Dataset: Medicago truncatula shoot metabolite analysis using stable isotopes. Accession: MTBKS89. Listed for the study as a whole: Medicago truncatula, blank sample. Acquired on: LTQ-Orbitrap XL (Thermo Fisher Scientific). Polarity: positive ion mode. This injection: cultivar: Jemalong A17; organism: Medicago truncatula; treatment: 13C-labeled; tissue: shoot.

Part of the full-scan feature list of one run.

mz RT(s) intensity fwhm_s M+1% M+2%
385.181 1270 2.2e5 11 - -
426.177 1270 2.2e5 11 - -
419.215 1270 2.0e5 11 - -
428.183 1270 2.0e5 11 - -
332.128 1270 1.8e5 11 - -
329.118 1270 1.7e5 9 - -
425.173 1270 1.5e5 11 - -
349.140 1270 1.4e5 18 - -
384.177 1270 1.4e5 9 - -
418.211 1270 1.4e5 9 - -
417.208 1270 1.3e5 9 - -
222.076 1270 1.3e5 9 - -
379.161 1270 1.2e5 11 - -
145.122 1272 3.7e5 7 - -
356.247 1275 5.8e5 11 - -
311.189 1275 4.3e5 11 - -
329.219 1275 3.2e5 11 - -
355.244 1275 2.6e5 11 - -
310.186 1275 2.0e5 11 - -
127.112 1275 1.6e5 11 - -
330.222 1277 3.4e5 11 - -
335.178 1277 3.1e5 11 - -
334.174 1277 2.8e5 11 - -
333.171 1277 1.9e5 11 - -
328.216 1277 1.6e5 11 - -
109.101 1277 1.2e5 11 - -
354.240 1277 1.2e5 8 - -
349.191 1281 6.1e5 10 - -
352.140 1281 5.3e5 12 - -
344.174 1281 5.3e5 10 - -
351.136 1281 4.9e5 12 - -
353.143 1281 4.3e5 12 - -
343.171 1281 3.5e5 12 - -
350.133 1281 3.5e5 12 - -
363.156 1281 2.8e5 10 38 -
205.069 1281 2.6e5 14 - -
354.147 1281 2.4e5 12 - -
204.568 1281 2.3e5 12 - -
349.130 1281 2.2e5 8 41 -
342.168 1281 2.1e5 10 - -
205.571 1281 2.1e5 14 - -
348.127 1281 1.8e5 8 - -
675.332 1281 1.7e5 8 - -
676.335 1281 1.7e5 8 - -
674.328 1281 1.6e5 8 - -
677.338 1281 1.5e5 8 53 -
673.325 1281 1.5e5 8 - -
312.147 1281 1.4e5 10 - -
204.066 1281 1.4e5 14 - -
341.164 1281 1.3e5 10 - -
348.630 1281 1.3e5 8 - -
206.073 1281 1.3e5 12 - -
311.144 1281 1.2e5 8 - -
380.182 1281 1.2e5 10 - -
680.287 1281 1.2e5 8 - -
709.372 1282 2.8e5 8 - -
710.376 1282 2.6e5 8 - -
707.366 1282 2.6e5 8 - -
708.369 1282 2.6e5 8 - -
685.292 1282 2.2e5 8 - -
711.379 1282 2.0e5 8 59 43
686.295 1282 2.0e5 8 - -
688.302 1282 1.9e5 8 71 77
705.359 1282 1.9e5 8 - -
706.362 1282 1.8e5 8 - -
687.298 1282 1.7e5 8 - -
704.355 1282 1.6e5 8 - -
703.352 1282 1.6e5 8 - -
696.329 1282 1.5e5 8 - -
693.319 1282 1.4e5 8 - -
694.322 1282 1.4e5 8 - -
692.315 1282 1.4e5 8 - -
691.312 1282 1.4e5 8 - -
697.332 1282 1.3e5 8 - -
701.346 1282 1.3e5 8 - -
695.325 1282 1.3e5 8 - -
702.349 1282 1.3e5 8 - -
700.342 1282 1.3e5 8 - -
698.335 1282 1.2e5 8 - -
703.260 1282 1.2e5 8 44 -
514.220 1287 4.1e5 9 45 20
550.251 1289 1.9e5 9 37 -
290.197 1289 1.2e5 21 - -
313.196 1291 6.2e5 9 - -
312.192 1291 5.4e5 9 - -
356.247 1291 4.5e5 9 - -
311.189 1291 3.3e5 9 - -
335.178 1291 3.1e5 9 - -
334.174 1291 2.6e5 9 - -
355.244 1291 1.9e5 9 - -
330.222 1291 1.6e5 11 - -
329.219 1291 1.5e5 9 - -
333.171 1291 1.5e5 9 - -
127.112 1291 1.3e5 9 - -
196.064 1296 5.2e5 11 - -
195.061 1296 3.2e5 11 - -
252.127 1296 2.8e5 9 - -
490.260 1296 2.7e5 9 - -
492.267 1296 2.5e5 9 - -
489.256 1296 2.4e5 9 - -
194.057 1296 1.6e5 11 - -
251.123 1296 1.5e5 11 - -
487.250 1296 1.5e5 11 - -
491.263 1298 2.7e5 9 - -
488.253 1298 1.6e5 11 - -
493.270 1298 1.5e5 9 - -
520.334 1298 1.2e5 9 - -
418.259 1300 1.6e5 8 - -
417.255 1300 1.6e5 8 - -
416.252 1300 1.3e5 8 - -
401.240 1302 2.7e5 10 - -
402.244 1302 2.5e5 10 - -
400.237 1302 2.3e5 10 - -
413.221 1302 1.9e5 8 - -
399.234 1302 1.8e5 10 - -
403.247 1302 1.4e5 10 36 -
333.264 1302 1.2e5 8 - -
267.120 1304 3.7e5 11 43 -
825.429 1304 1.5e5 7 - -
823.422 1304 1.5e5 7 - -
824.425 1304 1.5e5 7 - -
996.557 1306 6.6e5 7 - -
539.340 1306 6.0e5 9 - -
538.337 1306 6.0e5 9 - -
492.276 1306 5.9e5 9 - -
993.547 1306 5.7e5 7 100 99
497.262 1306 5.4e5 9 - -
495.286 1306 5.3e5 9 47 10
537.334 1306 5.3e5 9 - -
991.541 1306 5.1e5 7 94 -
491.272 1306 5.1e5 9 - -
215.174 1306 4.8e5 9 - -
990.537 1306 4.7e5 7 - -
266.117 1306 4.5e5 11 - -
214.171 1306 4.3e5 9 - -
266.618 1306 4.3e5 11 - -
210.157 1306 4.3e5 9 - -
989.534 1306 4.2e5 7 - -
540.344 1306 4.1e5 9 51 13
265.615 1306 4.0e5 11 - -
496.259 1306 3.8e5 9 - -
213.168 1306 3.7e5 9 - -
536.330 1306 3.7e5 9 - -
1005.526 1306 3.6e5 7 101 95
212.164 1306 3.5e5 9 - -
490.269 1306 3.5e5 9 - -
476.272 1306 3.4e5 9 - -
1004.523 1306 3.3e5 7 - -
475.268 1306 3.1e5 9 - -
988.531 1306 3.0e5 9 - -
211.161 1306 3.0e5 9 - -
265.113 1306 2.9e5 11 - -
474.265 1306 2.9e5 9 - -
1003.520 1306 2.8e5 7 - -
505.228 1306 2.5e5 9 - -
391.211 1306 2.5e5 11 - -
535.327 1306 2.4e5 9 - -
506.231 1306 2.4e5 11 31 -
392.214 1306 2.4e5 9 - -
473.262 1306 2.3e5 9 - -
495.255 1306 2.3e5 9 - -
512.754 1306 2.3e5 7 - -
477.275 1306 2.3e5 9 44 -
987.527 1306 2.2e5 7 - -
264.612 1306 2.2e5 11 - -
1001.513 1306 2.2e5 9 96 -
489.266 1306 2.1e5 9 - -
986.524 1306 2.1e5 7 - -
390.208 1306 2.0e5 9 - -
1000.510 1306 1.9e5 7 - -
503.221 1306 1.9e5 11 - -
997.500 1306 1.8e5 7 93 100
995.493 1306 1.7e5 7 97 -
393.218 1306 1.6e5 9 - -
985.521 1306 1.5e5 7 - -
534.323 1306 1.5e5 11 - -
502.218 1306 1.5e5 9 - -
396.166 1306 1.5e5 9 - -
488.262 1306 1.5e5 9 - -
472.258 1306 1.4e5 9 - -
513.757 1306 1.4e5 9 - -
482.242 1306 1.4e5 9 - -
264.110 1306 1.3e5 11 - -
419.242 1306 1.3e5 7 - -
487.259 1306 1.2e5 9 - -
756.883 1306 1.2e5 7 - -
395.163 1306 1.2e5 9 - -
994.490 1306 1.2e5 9 - -
984.517 1306 1.2e5 7 - -
504.224 1307 2.7e5 9 - -
332.082 1307 1.6e5 10 - -
234.116 1311 3.0e5 10 - -
233.113 1311 2.4e5 10 - -
232.109 1311 1.6e5 8 - -
358.181 1313 2.1e5 19 - -
357.178 1313 2.1e5 17 - -
355.171 1313 1.8e5 11 - -
363.198 1313 1.7e5 11 - -
356.174 1313 1.7e5 17 - -
364.201 1313 1.5e5 11 - -
361.191 1313 1.4e5 22 - -
365.205 1313 1.3e5 11 - -
354.168 1313 1.2e5 11 - -
389.280 1316 2.7e5 9 - -
390.283 1316 2.4e5 9 - -
388.276 1316 2.0e5 9 - -
397.186 1316 1.7e5 9 - -
387.273 1316 1.4e5 9 - -
396.186 1318 6.6e5 9 20 24
406.220 1318 6.6e5 9 - -
407.223 1318 6.2e5 11 - -
408.227 1318 5.1e5 11 - -
405.217 1318 5.1e5 9 - -
395.183 1318 4.3e5 11 - -
404.213 1318 4.0e5 9 - -
394.180 1318 3.8e5 11 - -
401.203 1318 3.7e5 9 - -
402.207 1318 3.7e5 11 - -
403.210 1318 3.4e5 9 - -
400.200 1318 3.2e5 11 - -
409.230 1318 3.1e5 11 - -
399.196 1318 2.8e5 11 - -
576.266 1318 2.7e5 9 32 -
256.084 1318 2.2e5 11 - -
255.081 1318 1.9e5 9 - -
257.088 1318 1.7e5 11 - -
428.202 1318 1.6e5 9 - -
429.205 1318 1.5e5 11 - -
410.233 1318 1.5e5 9 - -
559.240 1318 1.4e5 9 - -
418.168 1318 1.4e5 11 38 -
430.209 1318 1.4e5 11 - -
427.199 1318 1.4e5 9 - -
423.247 1318 1.3e5 7 - -
252.071 1318 1.3e5 9 - -
254.078 1318 1.3e5 9 - -
424.250 1318 1.2e5 11 - -
258.091 1318 1.2e5 11 - -
413.213 1318 1.2e5 11 - -
175.039 1324 3.4e5 10 22 -
186.957 1324 3.1e5 10 - -
359.184 1324 2.2e5 10 - -
158.962 1324 1.9e5 10 - -
360.188 1324 1.8e5 19 - -
166.034 1324 1.6e5 10 26 -
104.034 1326 3.1e5 10 15 -
234.077 1326 2.8e5 10 23 -
297.145 1326 2.2e5 10 - -
490.260 1326 2.0e5 12 - -
491.263 1326 2.0e5 12 - -
492.267 1326 1.8e5 12 - -
489.257 1326 1.5e5 12 - -
503.167 1326 1.4e5 7 52 -
493.270 1326 1.4e5 12 47 -
525.149 1326 1.3e5 7 - -
271.061 1326 1.3e5 7 - -
368.157 1328 5.9e5 10 - -
366.150 1328 5.8e5 10 - -
365.147 1328 4.1e5 10 - -
369.160 1328 3.7e5 10 - -
364.143 1328 2.6e5 10 - -
363.140 1328 1.9e5 10 - -
372.109 1328 1.6e5 10 - -
212.119 1328 1.6e5 9 - -
646.361 1328 1.6e5 10 - -
215.054 1328 1.6e5 10 - -
647.365 1328 1.5e5 8 - -
373.112 1328 1.4e5 8 - -
645.358 1328 1.4e5 10 - -
648.368 1328 1.4e5 10 - -
215.555 1328 1.3e5 10 - -
371.105 1328 1.2e5 10 - -
681.278 1330 2.0e5 13 53 24
290.197 1330 1.3e5 20 15 -
526.219 1332 2.8e5 10 49 18
549.297 1332 1.3e5 10 - -
547.290 1332 1.3e5 10 - -
256.100 1334 6.0e5 10 16 14
255.097 1334 5.7e5 20 - -
262.121 1334 4.5e5 10 - -
263.124 1334 3.9e5 10 - -
261.117 1334 3.6e5 10 - -
514.219 1334 3.5e5 10 47 22
260.114 1334 2.8e5 10 - -
264.127 1334 1.9e5 10 - -
259.111 1334 1.8e5 10 - -
665.283 1334 1.3e5 10 59 -
434.262 1336 2.1e5 10 - -
232.155 1336 2.1e5 8 - -
433.258 1336 2.0e5 10 - -
435.265 1336 1.8e5 8 - -
231.151 1336 1.7e5 8 - -
432.255 1336 1.7e5 8 - -
399.225 1336 1.6e5 8 - -
398.221 1336 1.5e5 10 - -
233.158 1336 1.4e5 8 - -
397.218 1336 1.3e5 8 - -
400.228 1336 1.2e5 10 - -
431.252 1336 1.2e5 8 - -
376.264 1338 6.9e5 8 - -
375.261 1338 5.2e5 8 - -
353.188 1338 3.1e5 8 - -
348.233 1338 2.3e5 8 - -
374.258 1338 2.2e5 8 - -
352.185 1338 2.2e5 8 - -
163.133 1338 2.1e5 13 - -
347.230 1338 1.8e5 8 - -
378.244 1340 4.0e5 11 - -
379.248 1340 3.5e5 11 - -
377.241 1340 3.2e5 11 - -
346.211 1340 2.5e5 9 - -
345.208 1340 2.1e5 9 - -
376.238 1340 2.0e5 11 - -
347.215 1340 1.8e5 9 - -
383.200 1340 1.6e5 11 - -
380.251 1340 1.5e5 11 - -
344.204 1340 1.5e5 9 - -
382.196 1340 1.4e5 13 - -
384.203 1340 1.4e5 11 - -
182.081 1342 3.4e5 9 - -
333.185 1342 3.1e5 9 - -
334.189 1342 3.0e5 9 - -
332.182 1342 2.9e5 9 - -
335.192 1342 2.8e5 9 - -
331.179 1342 2.7e5 9 - -
343.127 1342 2.4e5 9 29 17
324.155 1342 2.3e5 9 - -
325.158 1342 2.3e5 9 - -
328.169 1342 2.3e5 9 - -
326.162 1342 2.2e5 9 - -
327.165 1342 2.1e5 9 - -
329.172 1342 2.1e5 9 - -
330.175 1342 2.0e5 9 - -
336.195 1342 1.8e5 9 - -
303.134 1342 1.8e5 9 - -
366.203 1342 1.3e5 9 - -
298.103 1345 4.2e5 9 - -
297.100 1345 3.2e5 9 - -
295.093 1345 3.1e5 9 - -
296.096 1345 2.8e5 9 - -
376.180 1345 2.4e5 11 19 -
306.130 1345 1.2e5 9 - -
439.125 1347 4.2e5 9 - -
440.128 1347 3.7e5 9 - -
448.155 1347 3.7e5 9 - -
449.159 1347 3.5e5 9 - -
102.034 1347 3.4e5 232 - -
441.132 1347 3.2e5 9 - -
447.152 1347 3.1e5 9 - -
438.122 1347 3.1e5 9 - -
437.118 1347 2.5e5 9 - -
446.148 1347 2.4e5 9 - -
450.162 1347 2.4e5 9 - -
442.135 1347 2.2e5 9 - -
443.138 1347 1.8e5 9 - -
445.145 1347 1.5e5 9 - -
451.165 1347 1.4e5 9 31 -
444.142 1347 1.4e5 9 - -
436.115 1347 1.3e5 9 - -
318.192 1349 1.7e5 20 17 -
343.207 1349 1.4e5 11 - -
436.240 1349 1.3e5 9 - -
418.172 1351 2.1e5 14 30 -
342.204 1351 1.4e5 11 - -
616.282 1356 3.3e5 9 40 -
638.356 1356 1.7e5 9 - -
637.353 1356 1.7e5 9 - -
639.360 1356 1.5e5 9 - -
510.305 1356 1.4e5 9 - -
511.309 1356 1.3e5 9 - -
509.302 1356 1.3e5 9 - -
636.349 1356 1.2e5 9 - -
520.307 1360 6.1e5 12 - -
525.324 1360 5.4e5 12 45 -
519.304 1360 4.2e5 12 - -
518.300 1360 3.1e5 9 - -
517.297 1360 2.3e5 12 - -
503.250 1360 1.9e5 9 41 -
516.293 1360 1.8e5 12 - -
515.290 1360 1.6e5 9 - -
514.287 1360 1.6e5 9 - -
513.283 1360 1.6e5 9 - -
512.280 1360 1.6e5 9 - -
544.296 1360 1.4e5 12 - -
545.299 1360 1.4e5 12 - -
546.302 1360 1.4e5 12 - -
543.292 1360 1.3e5 12 - -
511.277 1360 1.2e5 9 - -
147.138 1363 2.0e5 18 - -
436.240 1363 1.5e5 9 - -
437.244 1363 1.4e5 9 - -
435.237 1363 1.3e5 9 - -
497.263 1363 1.2e5 11 - -
439.125 1365 3.4e5 9 - -
438.122 1365 3.1e5 9 - -
440.128 1365 3.1e5 9 - -
448.155 1365 2.6e5 9 - -
437.118 1365 2.5e5 9 - -
449.159 1365 2.4e5 9 - -
441.132 1365 2.2e5 9 - -
